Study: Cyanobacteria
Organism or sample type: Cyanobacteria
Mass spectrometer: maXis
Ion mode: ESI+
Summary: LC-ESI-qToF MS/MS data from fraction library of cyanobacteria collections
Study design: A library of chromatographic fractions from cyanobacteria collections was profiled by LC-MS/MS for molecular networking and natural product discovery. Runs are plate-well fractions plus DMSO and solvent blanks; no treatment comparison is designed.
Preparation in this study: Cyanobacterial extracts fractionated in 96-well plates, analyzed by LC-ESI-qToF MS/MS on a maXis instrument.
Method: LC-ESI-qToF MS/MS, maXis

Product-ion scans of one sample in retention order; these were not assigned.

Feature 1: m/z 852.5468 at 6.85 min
[290.2437/19; 355.2848/11; 358.1727/16; 360.1595/13; 387.2460/11; 390.2971/17; 392.1242/13; 394.1410/32; 394.2511/17; 395.1472/14; 396.1352/21; 398.1291/11; 414.1573/23; 416.1512/11; 446.1024/87; 447.1061/22; 448.1014/86; 449.0977/30; 450.1281/38; 450.3423/10; 451.1296/18; 452.1278/30; 453.1326/11; 480.1515/30; 482.0766/100; 483.0810/33; 484.0748/77; 485.0771/40; 486.0754/51; 486.1092/63; 487.0719/14; 487.1143/11; 488.1070/45; 489.1146/19; 490.0995/28; 767.5039/10]

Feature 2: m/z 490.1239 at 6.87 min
[160.9904/8; 171.0938/14; 180.1397/8; 182.1111/8; 198.0642/9; 228.1131/14; 248.1011/8; 262.9764/7; 310.2079/9; 324.0941/8; 332.1552/8; 357.2184/8; 374.2269/8; 383.1269/9; 407.1907/8; 412.1536/8; 416.1573/16; 417.1750/9; 435.1161/8; 438.3645/9; 447.4789/9; 449.0974/10; 450.0973/58; 451.0952/37; 452.0924/21; 452.1328/45; 453.1011/13; 454.0115/8; 454.1293/14; 458.0960/9; 471.3490/9; 487.0739/23; 487.1250/14; 487.3563/29; 488.1072/100; 488.3589/12]

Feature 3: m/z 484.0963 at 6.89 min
[411.1384/2; 418.1808/2; 420.1884/2; 446.1024/82; 447.1045/18; 448.1003/100; 449.1015/12; 450.0958/28; 451.1005/4; 482.0788/63; 482.2512/3]

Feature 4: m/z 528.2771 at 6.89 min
[142.0733/29; 155.1056/37; 158.1018/32; 181.0463/32; 197.1967/32; 205.1212/100; 206.1283/37; 207.1287/40; 213.0714/33; 217.0877/32; 218.0476/41; 220.0300/31; 255.0711/30; 257.1574/37; 263.0796/30; 273.0702/39; 284.0817/32; 315.1607/33; 321.1803/33; 326.1610/31; 349.1132/40; 354.1478/32; 359.1830/32; 387.0949/32; 388.0196/31; 395.1718/38; 403.1562/35; 404.0359/32; 413.2896/37; 446.7506/32; 447.0830/37; 460.3221/35; 467.2829/30; 476.3657/36; 477.0566/43; 525.3561/30]

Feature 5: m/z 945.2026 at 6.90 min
[446.1016/36; 447.1067/7; 448.0995/47; 449.1023/7; 450.0979/11; 451.0992/2; 480.0570/3; 482.0784/67; 483.0823/17; 484.0759/100; 485.0790/22; 486.0732/48; 487.0747/9; 488.0697/7; 490.0827/2]

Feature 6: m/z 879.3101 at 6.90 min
[346.2335/3; 382.2111/38; 383.2140/13; 384.2082/12; 385.2126/3; 418.1883/100; 419.1900/21; 420.1846/68; 421.1883/13; 422.1832/10; 423.1806/4; 446.1038/13; 447.1076/4; 448.1000/20; 449.0997/4; 450.0973/3; 480.0457/3; 482.0800/40; 483.0781/9; 484.0757/37; 485.0759/9; 486.0707/12; 487.0707/3; 876.3959/2]

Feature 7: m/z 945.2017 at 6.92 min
[446.1012/30; 447.1038/7; 448.0977/35; 449.0987/8; 450.0962/9; 480.0481/4; 482.0774/51; 483.0813/15; 484.0761/100; 484.1672/3; 485.0816/21; 486.0729/47; 487.0740/7; 488.0711/8]

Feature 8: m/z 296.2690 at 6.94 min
[95.0865/13; 97.0235/12; 97.9904/15; 109.1011/21; 111.1206/13; 125.0554/17; 127.1098/13; 135.0871/17; 141.8836/14; 142.0833/100; 143.0902/16; 145.0973/18; 150.0999/16; 160.1328/31; 161.1342/17; 163.0423/16; 163.1490/14; 165.1226/15; 179.1800/18; 180.0194/14; 191.1799/16; 197.1939/15; 198.1536/16; 211.1293/12; 220.9327/15; 221.0467/15; 223.1731/31; 224.0457/26; 245.2439/15; 246.1985/13; 249.1899/14; 258.2741/16; 260.1052/14; 263.2281/15; 279.1353/15; 294.2139/14]

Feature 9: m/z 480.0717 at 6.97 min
[141.0446/11; 153.0452/13; 160.9903/13; 180.9125/9; 194.0502/17; 196.0482/29; 197.1424/11; 232.0184/10; 236.0750/9; 307.0625/21; 322.0907/21; 324.0887/14; 358.0484/13; 364.0996/53; 365.1054/12; 366.0952/57; 368.0928/17; 379.0356/9; 400.0708/52; 402.0731/100; 403.0758/21; 404.0827/35; 405.0747/13; 406.0860/21; 410.1214/11; 442.1848/11; 443.0739/9; 444.0864/78; 445.0889/28; 446.0945/72; 447.0979/23; 448.0992/43; 478.0462/38; 478.1081/10; 478.1611/15; 478.2523/17]

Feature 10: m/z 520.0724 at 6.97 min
[137.1328/3; 139.0295/3; 158.1143/3; 161.1823/3; 375.0203/3; 386.0814/3; 388.0838/4; 389.2398/3; 404.2160/3; 410.1257/3; 412.1147/5; 417.2724/3; 443.0774/3; 446.1014/12; 448.0987/7; 449.1205/3; 450.1018/5; 479.0514/6; 480.0424/49; 481.0472/37; 481.3089/3; 482.0425/100; 482.0749/76; 483.0444/17; 483.0796/16; 484.0754/85; 485.0748/17; 486.0760/27; 487.0752/5; 488.0673/7; 492.0551/4; 517.0349/6; 517.2267/3; 517.3806/5; 518.0416/21; 518.0482/29]

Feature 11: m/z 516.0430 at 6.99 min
[448.1027/2; 478.0472/71; 479.0493/13; 480.0442/100; 481.0464/22; 482.0451/39; 482.0655/24; 483.0488/7; 484.0756/18; 514.0234/14]

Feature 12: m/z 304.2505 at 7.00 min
[97.1019/5; 102.0468/4; 107.0733/5; 107.9627/4; 109.1011/4; 119.9675/4; 124.0165/4; 132.0028/4; 141.0739/5; 143.0880/4; 159.1344/5; 171.1092/4; 179.0699/4; 190.9720/4; 196.0802/4; 199.0034/4; 203.1407/4; 212.0151/5; 222.8167/6; 223.0723/5; 229.0721/4; 230.0190/5; 244.2070/5; 249.0673/4; 264.2429/4; 267.2700/4; 268.2601/4; 276.0645/4; 302.0073/5; 302.2228/100]

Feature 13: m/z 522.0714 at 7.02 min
[412.1119/3; 446.1070/4; 447.1069/5; 448.0984/5; 449.1010/2; 450.0967/3; 481.0476/6; 482.0417/20; 482.0747/21; 483.0460/13; 483.0816/12; 484.0753/100; 485.0806/32; 486.0727/53; 487.0755/6; 488.0721/11; 489.0783/4; 519.0585/2; 520.0523/43]

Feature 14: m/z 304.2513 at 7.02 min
[95.0851/4; 96.0905/3; 107.0691/2; 109.1031/3; 111.1147/3; 120.8454/3; 131.0851/3; 133.9582/3; 141.1637/4; 143.0832/3; 161.1089/2; 165.1301/3; 170.1576/3; 200.7789/3; 217.1227/3; 223.9976/2; 225.1220/3; 240.0138/2; 244.0763/3; 250.1929/3; 252.1359/3; 254.2546/3; 268.2111/3; 268.2655/3; 281.2005/3; 291.7098/2; 302.2224/100; 302.3012/3]

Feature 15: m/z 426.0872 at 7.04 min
[120.0764/30; 132.9970/30; 141.0501/30; 151.0644/29; 157.0420/59; 160.0923/36; 182.1108/28; 189.0897/32; 193.0513/32; 194.0426/32; 196.0633/53; 198.0629/31; 210.1037/31; 243.0915/30; 247.0108/30; 271.1591/33; 279.2247/32; 288.9195/29; 297.0332/32; 307.0744/29; 309.1041/36; 323.2032/30; 326.2216/49; 341.2074/31; 354.1187/60; 355.2810/66; 384.9085/28; 388.0886/79; 390.0881/37; 391.1079/32; 392.1010/55; 393.1016/31; 393.1915/37; 400.1482/29; 406.1423/34; 424.0714/100]

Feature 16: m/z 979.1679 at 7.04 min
[290.1617/2; 412.1337/4; 446.1001/9; 448.1151/42; 449.1191/10; 450.1122/27; 451.1151/6; 452.1128/9; 478.0452/22; 479.0458/3; 480.0448/18; 481.0472/3; 482.0759/20; 483.0708/5; 484.0925/91; 485.0972/25; 486.0912/100; 487.0955/15; 488.0887/40; 489.0937/5; 490.0825/4; 491.0898/2; 514.0246/11; 515.0276/4; 516.0207/26; 517.0250/5; 518.0514/25; 519.0580/5; 520.0483/27; 521.0523/9; 522.0522/9; 524.0567/2]

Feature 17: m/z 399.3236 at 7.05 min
[85.0032/12; 105.0689/22; 108.9590/36; 113.0210/13; 117.0188/13; 118.0415/14; 122.0912/13; 125.0194/13; 130.1479/12; 131.0879/24; 149.9852/12; 151.0278/19; 160.0898/13; 165.0584/13; 170.1549/25; 194.0496/100; 196.0434/26; 204.1374/13; 209.1585/13; 215.0395/15; 230.0197/14; 236.0570/32; 288.1232/21; 306.1230/13; 322.0833/19; 324.2005/13; 340.1420/13; 349.8382/13; 360.0810/15; 361.1767/13; 364.0951/38; 365.0969/14; 366.1053/33; 372.6570/12; 374.6691/15; 378.6700/16]

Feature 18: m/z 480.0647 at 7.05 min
[119.0644/10; 153.0992/10; 155.0062/10; 194.0482/9; 195.0308/9; 206.0957/11; 228.1421/9; 254.1085/9; 261.1362/10; 274.0376/10; 297.1910/9; 311.2526/9; 317.1903/9; 318.1658/9; 358.2303/9; 368.1295/11; 369.0389/12; 391.1420/9; 404.1035/15; 414.0662/9; 427.1146/12; 429.1328/21; 433.2698/9; 442.0867/10; 442.1825/17; 444.0858/15; 446.0831/23; 447.1083/9; 448.1147/69; 450.0212/12; 451.1042/9; 452.0196/11; 462.0738/12; 477.5342/9; 478.3740/12; 480.0626/100]

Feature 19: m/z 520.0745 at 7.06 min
[193.0730/2; 217.0898/2; 256.0866/3; 377.6754/3; 392.1456/3; 410.1249/7; 414.1301/3; 428.1218/2; 441.0320/3; 446.1008/15; 447.1079/4; 448.0983/7; 449.1001/2; 450.0932/2; 479.0441/3; 480.0423/28; 481.0446/18; 482.0430/52; 482.0764/81; 483.0452/12; 483.0783/19; 484.0737/100; 484.1381/4; 485.0797/26; 486.0719/38; 487.0783/7; 488.0685/4; 503.2985/3; 514.2463/2; 517.0181/8; 517.3266/3; 517.3675/3; 518.0522/54]

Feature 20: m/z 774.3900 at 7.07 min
[311.2535/100; 312.2575/19; 313.2568/3; 448.1151/9; 449.1168/2; 450.1142/9; 452.1110/3; 484.0933/19; 485.0963/6; 486.0899/18; 487.0896/4; 488.0882/8; 490.0834/3]

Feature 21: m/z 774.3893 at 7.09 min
[311.2538/100; 312.2573/28; 313.2590/4; 355.2762/2; 448.1145/7; 450.1272/10; 451.1321/3; 452.1219/2; 482.0592/3; 484.0927/10; 485.0968/2; 486.0940/9; 488.0928/12; 490.0993/3]

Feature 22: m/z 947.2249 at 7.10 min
[150.0947/6; 217.0930/7; 226.9469/6; 288.1612/7; 416.1481/7; 432.2755/6; 438.1548/6; 448.1138/39; 448.2820/6; 449.1290/9; 450.1216/100; 451.1251/14; 452.1212/32; 453.1283/9; 454.1255/9; 455.1515/9; 478.1384/6; 479.0484/6; 480.0583/31; 481.0662/9; 482.0562/30; 483.0620/9; 484.0904/82; 485.0915/18; 486.0919/93; 486.2841/7; 487.1011/18; 488.0977/74; 489.1079/10; 490.1025/16; 576.0733/6; 627.2382/6; 754.4127/6; 913.5013/9; 930.5066/7; 943.9850/6]

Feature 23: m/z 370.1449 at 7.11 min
[84.0189/2; 110.9549/3; 134.9761/2; 142.0756/2; 165.0714/2; 177.0277/2; 194.0484/2; 196.0473/3; 235.1424/2; 244.1292/2; 273.1523/2; 280.1670/2; 283.1982/3; 291.1586/4; 313.2648/2; 327.1928/2; 327.2305/3; 349.1651/2; 355.2584/3; 368.1299/100]

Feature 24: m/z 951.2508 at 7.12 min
[150.0609/4; 200.1238/4; 219.0803/4; 345.1254/5; 367.2154/4; 414.1544/7; 416.1568/10; 448.1157/66; 449.1223/17; 450.1249/95; 451.1275/21; 452.1247/63; 453.1220/17; 454.1243/19; 455.1332/10; 455.3427/5; 480.0635/7; 482.0491/8; 484.0954/42; 485.0922/19; 486.1017/100; 487.1042/22; 487.2680/4; 488.1029/97; 489.0977/30; 490.1007/40; 491.1019/10; 492.1024/9; 630.2737/6; 662.1403/4; 750.9579/4; 930.4978/4; 931.5181/5; 932.5287/6; 934.5143/4; 948.5325/6]

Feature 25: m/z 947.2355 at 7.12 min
[201.0611/3; 283.1096/3; 370.2484/3; 374.1688/5; 414.1566/5; 416.1579/4; 437.6768/3; 448.1179/55; 449.1212/8; 450.1261/52; 451.1213/17; 452.1267/35; 453.1249/10; 454.1234/9; 481.0533/4; 482.0645/13; 484.0925/63; 485.0978/12; 486.0999/100; 487.0992/13; 488.1035/46; 489.1065/11; 490.1017/19; 491.0860/4; 493.0993/3; 558.0135/3; 630.2912/3; 724.3670/6; 912.5195/3; 913.5256/5; 914.5264/3; 930.5325/6; 931.5295/3; 932.5024/4; 943.3633/4; 944.4440/3]

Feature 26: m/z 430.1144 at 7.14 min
[128.1414/28; 129.1436/7; 129.1668/7; 134.9738/7; 170.1524/36; 171.1195/8; 175.0090/9; 189.0188/7; 208.0549/9; 265.1432/18; 266.1357/11; 284.0648/7; 301.1125/8; 302.1140/20; 303.1134/8; 305.0951/8; 327.8092/7; 335.1651/9; 339.0858/12; 356.1497/53; 357.1466/10; 358.1491/33; 358.1849/8; 359.1542/9; 360.1463/8; 368.2536/7; 392.1280/80; 393.1337/22; 394.1247/100; 395.1278/20; 396.1218/44; 398.1225/34; 399.1224/8; 400.1217/14; 428.1054/75; 428.2723/12]

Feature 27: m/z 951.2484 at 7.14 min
[253.1294/7; 322.1726/7; 351.2025/7; 384.2153/8; 416.1533/17; 435.1449/8; 448.1197/53; 449.1171/10; 450.1218/80; 451.1216/19; 452.1278/36; 453.1265/23; 454.1180/18; 468.1307/7; 483.0437/7; 484.0919/50; 485.0967/11; 486.0958/100; 487.0984/26; 488.0976/70; 489.1129/17; 489.3147/7; 490.0964/29; 492.1021/8; 514.1848/8; 528.1149/7; 544.1144/8; 562.2482/7; 673.2540/7; 724.3747/7; 808.3326/7; 914.5223/7; 920.4525/8; 931.5372/12; 932.5433/13; 948.4355/7]

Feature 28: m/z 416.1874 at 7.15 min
[103.0707/33; 107.0465/27; 114.0157/27; 130.0346/25; 136.0767/32; 136.9767/33; 139.0283/43; 150.0219/31; 154.2021/27; 163.1058/30; 189.1256/27; 192.0380/27; 196.0623/27; 198.0604/26; 198.8716/26; 200.0380/25; 209.0782/32; 258.0421/35; 279.0887/28; 286.0743/27; 296.1493/30; 317.0844/27; 349.0707/29; 361.1977/30; 376.1382/100; 377.1568/40; 381.7099/26; 382.1429/80; 394.3097/29; 394.4085/27; 400.6943/30; 407.6994/26; 413.1151/95; 413.2809/27; 413.3261/31; 414.1113/72]

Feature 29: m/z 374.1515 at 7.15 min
[93.0673/5; 95.0846/5; 101.0580/6; 131.0807/5; 153.0673/7; 162.0982/5; 171.1015/5; 183.2058/5; 195.1254/6; 210.0607/6; 239.1299/6; 240.0695/7; 257.1924/5; 257.8152/5; 269.1802/6; 278.2282/5; 290.1824/5; 293.1667/5; 294.1559/6; 306.0886/6; 314.0967/5; 314.7143/5; 320.6633/5; 331.1835/5; 333.1677/5; 336.1423/5; 338.1925/5; 339.0834/6; 343.0853/5; 344.2217/5; 358.3136/5; 360.0600/5; 371.1311/15; 372.1344/100; 372.2525/5; 372.3272/6]

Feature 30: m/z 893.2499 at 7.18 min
[356.1483/11; 357.1494/7; 358.1486/11; 359.1547/7; 392.1252/17; 394.1225/22; 395.1274/6; 396.1183/5; 414.1566/27; 415.1612/4; 416.1522/15; 417.1647/6; 418.1498/6; 428.1042/52; 429.1051/12; 430.1008/47; 431.1017/11; 432.0967/24; 433.1018/4; 434.0950/5; 448.1178/18; 450.1276/44; 451.1348/7; 452.1306/35; 453.1319/11; 454.1265/9; 482.0707/4; 484.0845/13; 485.0791/4; 486.1075/84; 487.1122/16; 488.1059/100; 489.1104/18; 490.1043/37; 491.1120/6; 492.1005/7]
